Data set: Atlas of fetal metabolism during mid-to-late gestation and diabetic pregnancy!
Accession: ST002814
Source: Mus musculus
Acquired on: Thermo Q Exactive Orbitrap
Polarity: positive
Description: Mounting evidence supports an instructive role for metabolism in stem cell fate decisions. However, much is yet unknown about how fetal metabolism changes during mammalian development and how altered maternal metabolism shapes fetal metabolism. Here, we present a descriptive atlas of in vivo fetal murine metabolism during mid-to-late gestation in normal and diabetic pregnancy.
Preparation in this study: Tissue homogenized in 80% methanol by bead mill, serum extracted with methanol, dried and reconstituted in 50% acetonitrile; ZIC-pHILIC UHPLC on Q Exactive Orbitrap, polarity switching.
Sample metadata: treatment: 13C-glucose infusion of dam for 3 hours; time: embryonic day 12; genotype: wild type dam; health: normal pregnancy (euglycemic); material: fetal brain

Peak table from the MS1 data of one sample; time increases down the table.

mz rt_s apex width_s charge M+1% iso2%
218.983 808 1.6e4 243 - - -
400.885 808 8.0e3 48 - - -
198.006 808 7.0e3 213 - - -
299.256 808 6.5e3 30 - - -
143.070 808 6.4e3 48 - - -
91.054 808 6.2e3 30 - - -
318.937 808 6.1e3 65 - - -
316.160 808 5.3e3 31 - - -
338.340 808 5.2e3 37 - - -
81.045 808 5.0e3 52 - - -
451.117 811 6.2e4 20 1 23 -
473.099 811 2.7e4 20 - - -
252.162 811 1.7e4 27 - - -
242.998 811 1.4e4 219 - - -
180.086 811 6.7e3 268 - - -
271.225 811 6.6e3 275 - - -
373.943 811 6.3e3 41 - - -
196.117 811 6.3e3 179 - - -
156.990 811 5.9e3 24 - - -
190.131 815 7.0e4 24 - - -
211.116 815 4.6e4 27 - - -
212.116 815 2.9e4 20 - - -
400.221 815 2.8e4 24 - - -
252.129 815 1.5e4 24 - - -
233.098 815 1.3e4 27 - - -
222.920 815 1.2e4 303 - - -
172.108 815 1.0e4 61 - - -
193.001 815 1.0e4 157 - - -
233.123 815 8.3e3 14 - - -
244.932 815 8.0e3 118 - - -
251.095 815 7.4e3 24 - - -
286.200 815 5.9e3 66 - - -
189.162 818 3.8e4 24 - - -
144.112 818 3.7e4 31 - - -
189.143 818 2.7e4 27 - - -
189.107 818 2.3e4 34 - - -
220.924 818 1.8e4 205 - - -
217.949 818 1.5e4 271 - - -
215.015 818 1.2e4 145 - - -
309.092 818 9.0e3 17 - - -
312.999 818 8.9e3 254 - - -
239.931 818 7.7e3 299 - - -
189.203 818 7.5e3 24 - - -
261.945 818 5.8e3 34 - - -
621.441 818 5.6e3 17 - - -
274.055 821 2.7e4 299 - - -
212.074 821 2.2e4 31 - - -
223.953 821 1.8e4 296 - - -
189.117 821 1.0e4 17 - - -
342.200 821 6.2e3 200 - - -
240.997 821 5.8e3 217 - - -
118.050 821 5.3e3 49 - - -
621.315 825 5.4e3 35 - - -
157.079 828 8.7e3 118 - - -
212.138 832 1.1e4 84 - - -
344.927 832 8.8e3 24 - - -
212.120 832 8.7e3 102 - - -
360.904 832 8.4e3 21 - - -
278.860 832 7.6e3 21 - - -
211.847 832 6.8e3 66 - - -
303.901 832 5.6e3 18 - - -
227.138 832 5.3e3 52 - - -
267.975 832 4.3e3 31 - - -
262.887 836 8.4e4 28 - - -
274.958 836 8.2e4 24 - - -
212.058 836 6.0e4 57 - - -
284.869 836 4.5e4 32 - - -
279.913 836 4.4e4 28 - - -
306.850 836 1.2e4 24 - - -
325.894 836 1.1e4 28 - - -
366.909 836 9.8e3 28 - - -
469.018 836 8.7e3 21 - - -
300.842 836 8.4e3 24 - - -
320.927 836 8.2e3 28 - - -
325.883 836 7.8e3 18 - - -
473.974 836 7.4e3 24 - - -
270.180 836 6.9e3 268 - - -
171.087 836 6.4e3 67 - - -
240.170 836 6.3e3 279 - - -
104.059 836 6.0e3 67 - - -
206.138 836 5.4e3 53 - - -
212.068 839 7.8e3 18 - - -
111.117 839 6.1e3 60 - - -
279.092 839 5.2e3 39 - - -
188.957 839 4.9e3 60 - - -
218.109 842 4.8e3 99 - - -
445.162 842 4.4e3 25 - - -
170.128 842 4.4e3 25 - - -
176.961 846 4.7e3 74 - - -
213.131 846 4.3e3 18 - - -
216.159 849 6.2e3 262 - - -
108.081 849 4.1e3 50 - - -
104.082 853 6.5e3 210 - - -
337.897 856 1.6e5 25 - - -
354.924 856 1.0e5 28 - - -
342.853 856 4.1e4 28 - - -
359.879 856 3.8e4 25 - - -
364.834 856 3.1e4 28 - - -
386.816 856 1.0e4 25 - - -
416.871 856 5.0e3 14 - - -
400.894 860 2.1e4 25 - - -
405.848 860 1.1e4 25 - - -
226.107 860 5.2e3 63 - - -
205.003 860 4.9e3 53 - - -
212.131 864 4.4e4 67 - - -
174.148 864 6.0e3 279 - - -
314.048 864 5.8e3 56 - - -
187.132 864 5.0e3 63 - - -
230.174 864 4.9e3 22 - - -
225.195 864 4.9e3 21 - - -
536.162 864 4.1e3 43 - - -
100.039 867 6.1e3 196 - - -
150.026 867 5.9e3 120 - - -
129.127 867 4.5e3 25 - - -
225.019 874 7.0e3 238 - - -
84.045 878 5.1e3 39 - - -
221.022 882 6.1e3 241 - - -
198.148 882 4.9e3 119 - - -
212.114 885 2.1e4 71 - - -
212.012 885 1.9e4 56 - - -
212.174 885 1.5e4 24 - - -
279.092 885 5.4e3 126 - - -
193.143 885 5.0e3 53 - - -
130.065 885 4.6e3 28 - - -
497.885 889 1.1e4 24 - - -
260.996 889 4.4e3 25 - - -
212.061 892 6.2e4 116 1 7 -
434.890 892 2.4e4 21 - - -
417.863 892 1.1e4 24 - - -
226.179 892 6.5e3 189 - - -
118.090 892 5.4e3 42 - - -
91.054 892 5.1e3 112 - - -
118.050 892 5.0e3 88 - - -
198.942 892 4.7e3 31 - - -
153.050 896 5.3e3 92 - - -
288.252 896 4.9e3 106 - - -
239.148 899 5.6e3 63 - - -
415.209 899 4.8e3 38 - - -
155.070 899 4.4e3 39 - - -
88.058 902 4.1e3 60 - - -
261.120 906 3.3e4 326 - - -
209.068 906 2.8e4 252 - - -
212.065 906 1.7e4 38 - - -
96.957 906 1.1e4 309 - - -
277.093 906 7.9e3 258 - - -
220.132 906 5.8e3 109 - - -
299.256 906 5.4e3 145 - - -
118.082 906 5.1e3 272 - - -
377.924 906 4.7e3 50 - - -
207.058 906 4.6e3 74 - - -
230.174 906 4.5e3 98 - - -
212.342 909 5.3e3 53 - - -
286.200 909 4.9e3 133 - - -
445.162 909 4.1e3 70 - - -
252.048 913 5.7e3 202 - - -
206.138 913 4.9e3 32 - - -
143.070 913 4.7e3 109 - - -
193.094 920 5.1e4 282 - - -
212.124 920 3.0e4 28 - - -
211.847 920 7.3e3 191 - - -
91.054 920 4.3e3 35 - - -
245.148 920 4.2e3 39 - - -
143.048 924 9.3e3 306 - - -
221.016 927 1.2e4 285 - - -
223.985 927 9.1e3 271 - - -
157.085 927 7.4e3 299 - - -
118.090 927 5.6e3 46 - - -
183.137 927 5.0e3 32 - - -
154.086 927 4.3e3 28 - - -
432.884 931 7.5e3 261 - - -
204.159 931 5.3e3 143 - - -
172.109 931 5.2e3 74 - - -
253.965 931 4.8e3 50 - - -
145.108 931 4.6e3 14 - - -
249.195 931 4.5e3 39 - - -
104.059 934 5.7e3 136 - - -
122.096 934 4.7e3 84 - - -
181.121 934 4.2e3 28 - - -
157.028 938 1.0e4 336 - - -
190.956 938 4.6e3 155 - - -
192.159 938 4.1e3 21 - - -
370.980 945 1.1e4 248 - - -
137.980 945 5.6e3 234 - - -
171.088 945 5.3e3 57 - - -
92.071 948 4.9e3 28 - - -
212.058 952 5.5e4 77 - - -
212.064 952 2.3e4 11 - - -
212.073 952 2.0e4 56 - - -
403.936 952 1.0e4 193 - - -
156.990 952 6.6e3 98 - - -
108.081 952 4.9e3 49 - - -
536.162 952 4.5e3 42 - - -
212.114 955 2.1e4 63 - - -
120.102 955 6.1e3 157 - - -
330.200 955 5.6e3 149 - - -
193.143 955 4.9e3 42 - - -
213.122 955 4.7e3 42 - - -
212.077 959 1.4e4 102 - - -
212.117 959 1.3e4 70 - - -
259.961 959 7.2e3 241 - - -
